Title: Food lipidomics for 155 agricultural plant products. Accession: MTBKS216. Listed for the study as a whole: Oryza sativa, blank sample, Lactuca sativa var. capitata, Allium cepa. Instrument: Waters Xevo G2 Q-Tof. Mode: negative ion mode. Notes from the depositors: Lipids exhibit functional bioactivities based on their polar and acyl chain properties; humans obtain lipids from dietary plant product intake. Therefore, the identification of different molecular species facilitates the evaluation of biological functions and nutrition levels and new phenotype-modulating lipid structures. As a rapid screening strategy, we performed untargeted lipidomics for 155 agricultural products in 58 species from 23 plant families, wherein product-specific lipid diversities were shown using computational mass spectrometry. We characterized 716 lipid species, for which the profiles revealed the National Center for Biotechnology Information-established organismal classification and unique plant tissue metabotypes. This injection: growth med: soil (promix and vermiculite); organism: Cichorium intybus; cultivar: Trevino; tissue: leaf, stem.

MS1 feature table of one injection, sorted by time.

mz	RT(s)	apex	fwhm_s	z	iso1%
162.838	3	2.7e2	4	-	-
263.891	3	1.7e2	4	-	-
252.996	3	4.8e2	2	-	-
320.711	4	4.3e2	2	-	-
256.952	4	1.6e2	3	-	-
134.863	5	3.7e2	2	-	-
148.051	5	1.8e2	2	-	-
197.811	5	2.9e2	2	-	-
341.044	5	2.7e2	1	-	-
257.814	5	2.6e2	3	-	-
306.937	5	2.1e2	1	-	-
195.813	6	2.5e2	3	-	-
187.859	6	2.0e2	4	-	-
182.955	6	2.2e2	1	-	-
134.866	7	5.2e2	1	-	-
160.842	7	4.0e2	3	-	-
137.010	7	3.0e2	3	-	-
341.051	7	2.1e2	6	-	-
136.052	7	1.9e2	2	-	-
253.001	7	4.4e2	2	-	-
162.840	7	3.7e2	2	-	-
261.900	7	1.7e2	2	-	-
178.981	8	2.6e2	3	-	-
324.713	8	1.6e2	3	-	-
252.996	8	2.4e2	2	-	-
201.801	9	1.9e2	2	-	-
100.932	9	1.8e2	4	-	-
255.819	10	3.0e2	2	-	-
160.840	10	2.6e2	4	-	-
142.877	10	2.6e2	2	-	-
148.053	10	1.7e2	2	-	-
137.007	10	5.3e2	2	-	-
261.895	10	2.3e2	2	-	-
182.953	10	1.7e2	2	-	-
107.025	11	1.8e2	2	-	-
276.737	11	2.7e2	1	-	-
178.980	11	2.6e2	1	-	-
162.837	11	3.6e2	3	-	-
141.866	11	2.3e2	2	-	-
671.460	12	2.9e2	1	-	-
137.012	12	2.0e2	2	-	-
257.824	12	2.4e2	2	-	-
221.845	13	4.5e2	3	-	-
100.935	13	3.0e2	3	-	-
182.919	13	1.6e2	2	-	-
145.947	14	5.0e2	1	-	-
162.941	14	4.5e2	2	-	-
134.037	14	1.8e2	2	-	-
169.878	14	1.6e2	3	-	-
593.156	15	3.1e2	1	-	-
431.099	15	6.4e2	3	-	-
489.103	15	3.1e2	5	-	-
158.976	15	3.1e2	3	-	-
113.025	15	5.4e2	2	-	-
182.969	15	5.1e2	2	-	-
145.013	15	7.0e2	5	-	-
258.086	15	5.5e2	5	-	-
109.041	15	2.7e2	1	-	-
219.019	15	2.4e2	2	-	-
401.180	15	2.1e2	3	-	-
151.039	16	6.1e2	5	-	-
144.003	16	5.4e2	2	-	-
259.095	16	4.0e2	2	-	-
101.024	16	3.0e2	6	-	-
114.987	16	2.9e2	1	-	-
134.047	16	2.2e2	2	-	-
367.164	16	3.2e2	3	-	-
463.223	16	2.2e2	2	-	-
161.042	16	1.8e2	5	-	-
483.133	16	1.7e2	1	-	-
431.192	16	7.3e2	4	-	-
259.099	16	5.0e2	3	-	-
215.111	16	4.8e2	2	-	-
519.062	16	4.8e2	2	-	-
143.999	16	3.8e2	5	-	-
129.979	16	2.3e2	3	-	-
415.198	16	2.2e2	5	-	-
106.042	16	1.5e2	3	-	-
401.161	16	6.3e2	4	-	-
109.038	16	2.0e2	4	-	-
393.130	16	1.7e2	4	-	-
115.003	17	4.6e2	4	-	-
410.132	18	4.8e2	5	-	-
144.880	18	2.6e2	5	-	-
111.008	19	7.2e2	6	-	-
482.120	19	2.8e2	2	-	-
195.028	19	2.6e2	6	-	-
191.018	19	2.4e2	3	-	-
117.021	19	4.5e2	3	-	-
177.020	19	4.3e2	7	-	-
448.098	19	4.0e2	2	-	-
100.934	19	3.0e2	3	-	-
623.162	19	2.6e2	4	-	-
219.049	20	7.0e2	3	-	-
415.161	20	3.2e2	2	-	-
364.997	20	2.2e2	2	-	-
423.221	20	5.9e2	5	-	-
255.028	20	4.4e2	4	-	-
167.036	20	3.7e2	2	-	-
214.159	20	3.0e2	2	-	-
301.164	20	3.0e2	3	-	-
593.160	20	2.9e2	2	-	-
208.987	20	5.7e2	2	-	-
132.871	20	2.6e2	2	-	-
422.209	20	7.0e2	3	-	-
138.025	20	4.7e2	5	-	-
373.149	20	3.7e2	3	-	-
469.225	20	1.7e2	2	-	-
449.244	21	2.3e2	3	-	-
493.234	21	2.0e2	4	-	-
459.192	21	2.0e2	1	-	-
447.231	21	4.4e2	2	-	-
134.865	21	4.3e2	2	-	-
464.095	21	3.6e2	7	-	-
285.043	22	5.8e2	3	-	-
447.220	22	5.0e2	3	-	-
213.112	22	3.7e2	1	-	-
413.175	22	5.5e2	3	1	29
109.039	22	4.1e2	4	-	-
500.070	22	2.7e2	2	-	-
229.143	22	6.6e2	1	-	-
206.119	22	3.0e2	2	-	-
187.862	22	2.3e2	1	-	-
256.955	22	1.7e2	2	-	-
209.122	22	1.8e2	2	-	-
206.972	22	1.5e2	4	-	-
375.202	23	4.8e2	2	-	-
320.718	23	1.8e2	2	-	-
100.935	23	2.2e2	3	-	-
327.218	23	4.6e2	4	-	-
165.130	23	4.0e2	8	-	-
132.867	25	6.4e2	4	-	-
102.950	25	4.4e2	3	-	-
134.866	25	6.1e2	7	-	-
211.135	25	2.0e2	6	-	-
136.863	26	3.9e2	3	-	-
329.122	26	5.6e2	4	-	-
303.044	26	5.0e2	3	-	-
206.976	26	4.1e2	5	-	-
106.040	27	1.9e2	5	-	-
311.048	27	1.6e2	2	-	-
339.024	27	2.7e2	5	-	-
210.951	27	2.0e2	4	-	-
324.717	27	1.9e2	2	-	-
340.015	28	5.9e2	5	-	-
338.018	28	5.3e2	6	-	-
134.035	29	2.0e2	5	-	-
100.929	30	3.6e2	3	-	-
219.848	31	6.3e2	3	-	-
215.153	31	3.5e2	4	-	-
187.862	31	2.7e2	4	-	-
221.844	31	5.1e2	5	-	-
101.936	31	2.4e2	4	-	-
320.713	31	1.9e2	3	-	-
162.842	31	1.6e2	5	-	-
158.977	32	1.8e2	4	-	-
160.843	33	1.8e2	2	-	-
223.837	33	1.8e2	4	-	-
217.855	33	1.7e2	3	-	-
197.812	33	2.4e2	6	-	-
320.720	33	2.2e2	3	-	-
671.461	33	1.7e2	2	-	-
197.808	34	3.6e2	2	-	-
239.069	34	2.4e2	1	-	-
137.008	34	1.8e2	1	-	-
102.947	35	2.1e2	3	-	-
162.982	35	2.0e2	2	-	-
106.038	35	2.5e2	2	-	-
309.208	35	2.8e2	1	-	-
174.954	35	2.7e2	1	-	-
134.867	35	4.7e2	3	-	-
341.058	35	4.1e2	3	-	-
324.710	35	1.7e2	3	-	-
195.810	36	3.3e2	2	-	-
182.952	36	1.8e2	2	-	-
206.974	36	4.2e2	4	-	-
169.832	36	2.8e2	2	-	-
137.012	36	3.4e2	3	-	-
257.820	37	4.0e2	2	-	-
252.996	37	3.0e2	2	-	-
529.303	37	2.8e2	2	-	-
322.721	38	3.6e2	1	-	-
144.884	38	2.0e2	3	-	-
106.042	39	2.1e2	4	-	-
109.040	39	5.2e2	6	-	-
199.808	39	1.8e2	3	-	-
180.919	40	3.9e2	3	-	-
100.934	40	3.6e2	3	-	-
309.204	40	2.4e2	3	-	-
255.820	40	5.0e2	2	-	-
162.840	40	3.0e2	6	-	-
178.981	40	2.0e2	2	-	-
197.810	40	2.9e2	4	-	-
134.865	41	3.6e2	3	-	-
132.869	41	3.4e2	3	-	-
309.212	41	5.1e2	1	-	-
257.817	41	3.3e2	1	-	-
299.000	41	1.9e2	6	-	-
295.048	41	1.8e2	2	-	-
164.834	41	1.9e2	3	-	-
